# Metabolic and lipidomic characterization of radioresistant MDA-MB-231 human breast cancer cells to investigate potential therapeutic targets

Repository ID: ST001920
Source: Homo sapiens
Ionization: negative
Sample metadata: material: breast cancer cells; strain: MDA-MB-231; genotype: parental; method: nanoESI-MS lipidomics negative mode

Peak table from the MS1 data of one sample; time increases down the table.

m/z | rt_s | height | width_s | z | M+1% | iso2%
1038.6 | 56 | 2.8e3 | 5 | - | - | -
837.5 | 56 | 2.8e3 | 4 | - | - | -
832.2 | 56 | 2.7e3 | 12 | - | - | -
633.3 | 56 | 2.7e3 | 4 | - | - | -
1064.9 | 56 | 2.7e3 | 4 | - | - | -
576.4 | 56 | 2.6e3 | 1 | - | - | -
538.1 | 56 | 5.9e3 | 13 | - | - | -
774.6 | 56 | 3.2e3 | 9 | - | - | -
824.5 | 56 | 2.5e3 | 2 | - | - | -
1037.6 | 56 | 2.3e3 | 10 | - | - | -
640.0 | 56 | 3.0e3 | 9 | - | - | -
1014.5 | 56 | 2.4e3 | 9 | - | - | -
808.5 | 56 | 4.6e3 | 13 | - | - | -
818.5 | 56 | 4.0e3 | 4 | - | - | -
593.2 | 56 | 3.2e3 | 6 | - | - | -
833.7 | 56 | 3.2e3 | 1 | - | - | -
790.0 | 56 | 2.8e3 | 3 | - | - | -
748.6 | 56 | 5.3e3 | 5 | - | - | -
775.6 | 56 | 3.8e3 | 8 | - | - | -
549.9 | 56 | 3.1e3 | 1 | - | - | -
775.8 | 56 | 2.9e3 | 7 | - | - | -
630.9 | 56 | 2.8e3 | 12 | - | - | -
820.5 | 56 | 2.5e3 | 5 | 1 | 77 | -
812.2 | 56 | 2.4e3 | 3 | - | - | -
512.4 | 56 | 2.3e3 | 3 | - | - | -
835.5 | 56 | 5.6e3 | 7 | 1 | 67 | -
539.3 | 56 | 5.5e3 | 2 | - | - | -
567.1 | 56 | 4.7e3 | 7 | - | - | -
556.8 | 56 | 4.3e3 | 5 | - | - | -
552.3 | 56 | 4.0e3 | 3 | 1 | 50 | -
617.6 | 56 | 2.6e3 | 3 | - | - | -
621.1 | 56 | 2.6e3 | 5 | - | - | -
1062.5 | 56 | 2.5e3 | 12 | - | - | -
778.5 | 56 | 2.4e3 | 5 | - | - | -
744.6 | 56 | 2.3e3 | 10 | - | - | -
608.3 | 56 | 6.4e3 | 6 | - | - | -
612.3 | 56 | 4.9e3 | 2 | - | - | -
510.2 | 56 | 3.7e3 | 9 | - | - | -
590.9 | 56 | 3.0e3 | 3 | - | - | -
832.8 | 56 | 2.6e3 | 2 | - | - | -
